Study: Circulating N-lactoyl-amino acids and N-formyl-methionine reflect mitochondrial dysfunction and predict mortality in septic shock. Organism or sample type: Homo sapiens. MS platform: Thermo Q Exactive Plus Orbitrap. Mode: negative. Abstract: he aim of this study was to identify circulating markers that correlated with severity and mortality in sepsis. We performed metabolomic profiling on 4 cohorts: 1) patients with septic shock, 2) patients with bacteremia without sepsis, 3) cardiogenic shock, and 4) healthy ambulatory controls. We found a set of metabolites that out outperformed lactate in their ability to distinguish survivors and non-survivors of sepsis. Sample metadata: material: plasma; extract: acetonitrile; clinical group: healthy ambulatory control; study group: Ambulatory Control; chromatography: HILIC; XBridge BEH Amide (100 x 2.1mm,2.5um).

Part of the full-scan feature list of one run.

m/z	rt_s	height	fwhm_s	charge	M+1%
206.997	87	6.7e5	6	-	-
249.186	87	4.4e5	4	-	-
155.062	87	3.7e5	5	-	-
156.067	87	3.4e5	5	-	-
130.059	87	3.2e5	5	-	-
146.061	87	3.0e5	5	-	-
151.040	87	3.0e5	5	-	-
130.066	87	2.5e5	5	-	-
242.013	87	2.3e5	8	-	-
419.208	87	2.3e5	5	-	-
274.039	87	2.2e5	5	-	-
188.002	87	1.9e5	5	-	-
431.317	87	1.7e5	13	-	-
109.041	87	1.7e5	4	-	-
235.134	87	1.6e5	5	-	-
230.997	87	1.5e5	18	-	-
329.248	87	1.3e5	4	-	-
177.165	87	1.3e5	5	-	-
190.051	87	1.3e5	5	-	-
319.228	87	1.2e5	6	-	-
197.910	87	1.1e5	5	-	-
321.243	87	9.5e4	6	-	-
74.025	87	9.4e4	63	-	-
110.025	87	9.3e4	8	-	-
283.228	87	8.9e4	6	-	-
232.059	87	8.5e4	8	-	-
209.155	87	8.4e4	6	-	-
160.040	87	7.7e4	13	-	-
188.010	87	6.4e4	6	-	-
116.035	87	5.1e4	7	-	-
92.026	87	5.1e4	24	-	-
87.045	88	6.5e5	19	-	-
267.197	88	6.4e5	7	1	17
293.212	88	6.0e5	5	1	19
183.103	88	3.2e5	6	-	-
329.176	88	2.1e5	6	-	-
890.592	88	1.9e5	5	1	61
338.270	88	1.5e5	5	-	-
225.060	88	1.2e5	5	-	-
850.597	88	1.2e5	5	-	-
257.213	88	1.1e5	11	-	-
471.348	88	1.0e5	8	-	-
301.238	88	9.1e4	7	-	-
255.197	88	8.8e4	7	-	-
258.008	88	7.6e4	7	-	-
99.007	88	6.1e4	6	-	-
501.395	88	5.0e4	7	-	-
892.607	90	3.6e5	6	1	53
212.075	90	3.5e5	112	-	-
149.133	90	2.1e5	6	-	-
852.613	90	2.0e5	6	1	50
265.181	90	1.9e5	11	-	-
291.197	90	1.7e5	7	-	-
205.123	90	1.5e5	6	-	-
577.484	90	1.4e5	8	-	-
159.118	90	1.3e5	4	-	-
148.062	90	1.3e5	6	-	-
851.597	90	1.3e5	6	-	-
257.046	90	1.2e5	6	-	-
571.437	90	1.1e5	8	-	-
181.992	90	9.5e4	7	-	-
223.098	90	8.5e4	9	-	-
343.285	90	5.5e4	8	-	-
136.040	90	4.8e4	54	-	-
421.224	91	6.0e5	7	1	24
573.453	91	4.2e5	8	1	43
209.118	91	3.1e5	7	-	-
309.171	91	2.9e5	7	1	22
575.469	91	2.8e5	8	1	45
196.025	91	2.2e5	7	-	-
847.560	91	1.7e5	5	-	-
849.576	91	1.3e5	6	-	-
93.401	91	1.3e5	6	-	-
826.596	91	1.2e5	6	-	-
331.192	91	1.2e5	6	-	-
90.733	91	9.5e4	6	-	-
312.254	91	9.5e4	5	-	-
567.463	91	8.3e4	7	-	-
547.438	91	7.3e4	5	-	-
163.113	91	7.2e4	7	-	-
237.077	91	7.2e4	7	-	-
93.512	91	6.1e4	5	-	-
579.500	91	5.8e4	5	-	-
447.350	91	5.6e4	6	-	-
772.529	92	6.7e5	6	1	47
162.020	92	4.4e5	7	-	-
591.463	92	4.0e5	8	1	46
445.333	92	3.1e5	7	1	28
173.072	92	3.1e5	9	-	-
823.561	92	2.8e5	8	-	-
790.537	92	2.5e5	5	-	-
222.992	92	2.4e5	9	-	-
220.147	92	2.2e5	7	-	-
287.223	92	2.0e5	8	-	-
207.103	92	1.7e5	9	-	-
165.067	92	1.5e5	6	-	-
589.448	92	1.4e5	9	1	44
473.364	92	1.2e5	7	-	-
519.406	92	1.2e5	8	-	-
368.281	92	1.1e5	5	-	-
788.522	92	1.1e5	5	-	-
225.113	92	9.2e4	7	-	-
247.155	92	8.1e4	8	-	-
214.088	92	7.9e4	6	-	-
140.035	92	7.6e4	5	-	-
812.545	92	7.3e4	5	-	-
821.544	92	6.5e4	5	-	-
545.421	92	6.2e4	5	-	-
135.056	92	5.8e4	13	-	-
724.528	93	6.8e5	5	1	43
163.076	93	4.3e5	9	-	-
814.561	93	4.0e5	7	1	56
776.559	93	3.0e5	6	1	47
720.498	93	3.0e5	5	1	41
825.578	93	2.4e5	8	-	-
385.169	93	1.9e5	9	-	-
152.986	93	1.5e5	9	-	-
147.118	93	1.4e5	8	-	-
605.406	93	1.4e5	5	-	-
517.390	93	1.3e5	7	-	-
802.562	93	1.3e5	6	1	53
171.012	93	1.2e5	7	-	-
197.049	93	1.1e5	9	-	-
443.317	93	9.2e4	8	-	-
194.082	93	8.4e4	6	-	-
229.181	93	6.2e4	11	-	-
565.448	93	5.8e4	6	-	-
607.458	93	4.2e4	5	-	-
742.539	94	7.2e5	5	1	34
799.561	94	7.2e5	7	1	44
740.524	94	6.2e5	5	1	40
714.508	94	5.0e5	5	-	-
698.513	94	4.9e5	5	-	-
429.301	94	4.8e5	6	1	29
726.545	94	4.6e5	6	-	-
279.614	94	3.3e5	6	2	30
284.223	94	2.9e5	6	-	-
246.075	94	2.6e5	6	-	-
591.391	94	2.3e5	6	-	-
90.734	94	2.1e5	6	-	-
827.594	94	2.0e5	9	1	40
337.239	94	1.8e5	6	-	-
128.035	94	1.7e5	13	-	-
225.125	94	1.7e5	6	-	-
700.528	94	1.5e5	6	-	-
830.591	94	1.3e5	7	-	-
788.548	94	1.2e5	7	1	54
539.432	94	9.1e4	6	-	-
227.165	94	8.0e4	9	-	-
797.546	94	6.2e4	5	-	-
90.958	94	5.8e4	5	-	-
219.066	94	5.5e4	8	-	-
181.123	94	5.4e4	6	-	-
93.848	94	4.6e4	5	-	-
227.997	95	4.3e5	6	-	-
333.207	95	4.3e5	6	1	21
115.076	95	3.2e5	19	-	-
313.239	95	3.1e5	7	1	20
191.108	95	2.8e5	13	-	-
537.416	95	2.4e5	6	-	-
790.563	95	2.3e5	7	1	51
315.254	95	2.3e5	6	-	-
92.035	95	2.3e5	20	-	-
217.145	95	2.2e5	5	-	-
108.022	95	2.2e5	4	-	-
223.061	95	1.7e5	5	-	-
152.011	95	1.6e5	4	-	-
716.523	95	1.5e5	6	-	-
203.997	95	1.1e5	7	-	-
201.113	95	1.1e5	11	-	-
804.576	95	9.0e4	9	-	-
217.062	95	8.8e4	9	-	-
489.359	95	7.0e4	11	-	-
341.270	95	6.7e4	6	-	-
177.092	95	6.3e4	8	-	-
335.223	95	5.6e4	12	-	-
535.400	95	5.3e4	5	-	-
201.150	97	7.4e5	5	-	-
163.040	97	5.1e5	5	-	-
211.134	97	5.0e5	6	-	-
509.289	97	4.8e5	5	-	-
151.040	97	4.6e5	5	-	-
311.223	97	4.2e5	5	1	20
221.082	97	4.1e5	4	-	-
121.102	97	4.1e5	5	-	-
280.622	97	3.4e5	5	-	-
82.954	97	2.9e5	7	-	-
857.518	97	2.8e5	5	1	50
199.098	97	2.6e5	5	-	-
507.273	97	2.5e5	4	-	-
859.533	97	2.3e5	5	1	39
833.519	97	2.1e5	5	-	-
883.534	97	2.0e5	5	1	52
253.145	97	2.0e5	5	-	-
155.108	97	1.9e5	6	-	-
314.104	97	1.8e5	5	-	-
181.087	97	1.5e5	7	-	-
835.533	97	1.4e5	4	1	39
327.218	97	1.4e5	5	-	-
234.077	97	1.3e5	5	-	-
